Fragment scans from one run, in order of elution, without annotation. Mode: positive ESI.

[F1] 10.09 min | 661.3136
strong (>30%): 419.2205 661.3140
medium (5-30%): 265.0819 351.1574 420.2218
weak (<5%): 228.1353 266.0867 352.1595 417.2025 421.2236 498.1519 499.1548 658.4137 659.2973

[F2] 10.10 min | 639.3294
strong (>30%): 121.0284 203.0711 232.0970 394.2386
medium (5-30%): 107.0838 147.1175 187.0771 189.0542 243.1012 245.0805 266.1560 395.2394 553.2642 571.2697

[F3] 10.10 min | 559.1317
strong (>30%): 559.1342
medium (5-30%): 195.1032 229.0873 278.0943 301.0666 373.1001 556.3052 556.3685 557.2902
weak (<5%): 197.0819 223.0654 328.1604 333.0833 338.1023

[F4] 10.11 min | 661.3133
strong (>30%): 419.2182 661.3123
medium (5-30%): 265.0823 351.1578 375.2523 420.2230 658.4086 659.4152
weak (<5%): 228.1346 306.1509 352.1599 417.2008 498.1541 659.3083

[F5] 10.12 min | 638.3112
strong (>30%): 181.0875 196.1110 203.0714 232.0941 266.1547 394.2356 395.2426
medium (5-30%): 121.0281 175.0366 187.0751 224.1096 238.1589 284.1655 638.3114

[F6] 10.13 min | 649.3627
strong (>30%): 254.1187
medium (5-30%): 105.0329 255.1192 396.2540
weak (<5%): 106.0371 256.1250 397.2543 649.3594

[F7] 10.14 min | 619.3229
strong (>30%): 375.2495 619.3224
medium (5-30%): 217.1166 233.1173 233.1752 266.1549 267.0591 345.2377 376.2454 616.3566 617.3228
weak (<5%): 117.0763 181.0826 236.1053

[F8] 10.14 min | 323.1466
strong (>30%): 323.1491
medium (5-30%): 152.1539 201.0540 213.0485 239.0668 241.0467 255.0620 266.0848 281.0800 282.0786 284.2895 299.0951 301.2860 321.1398

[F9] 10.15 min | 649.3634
strong (>30%): 105.0334 254.1175
medium (5-30%): 255.1205
weak (<5%): 137.1178 217.1179 246.1123 338.1012 340.1141 345.2460 401.1680 461.2744 523.4025 647.3271 647.5016

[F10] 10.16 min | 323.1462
strong (>30%): 281.0765 323.1488
medium (5-30%): 155.0876 239.0697 241.0472 265.1145 269.1313 271.0947 285.1110 297.1044 299.1003
weak (<5%): 187.0740 231.0984 259.0960

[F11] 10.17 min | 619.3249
strong (>30%): 375.2505 619.3270
medium (5-30%): 95.0856 109.0992 217.1190 233.1110 267.0627 285.0774 303.0150 376.2750 391.2801 491.3756 492.3694 617.3519

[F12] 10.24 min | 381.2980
strong (>30%): 121.0284 311.1696 313.1467 381.3004
medium (5-30%): 157.0671 213.0496 215.0407 257.0803 271.0975 283.0980 314.1546 326.1536 338.3495 340.1654

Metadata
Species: Citrus sinensis
Acquired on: maXis 4G
Preparation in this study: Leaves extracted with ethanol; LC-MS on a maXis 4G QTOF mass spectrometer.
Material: leaf
Method: maXis 4G LC-MS
Extract: ethanol
Study: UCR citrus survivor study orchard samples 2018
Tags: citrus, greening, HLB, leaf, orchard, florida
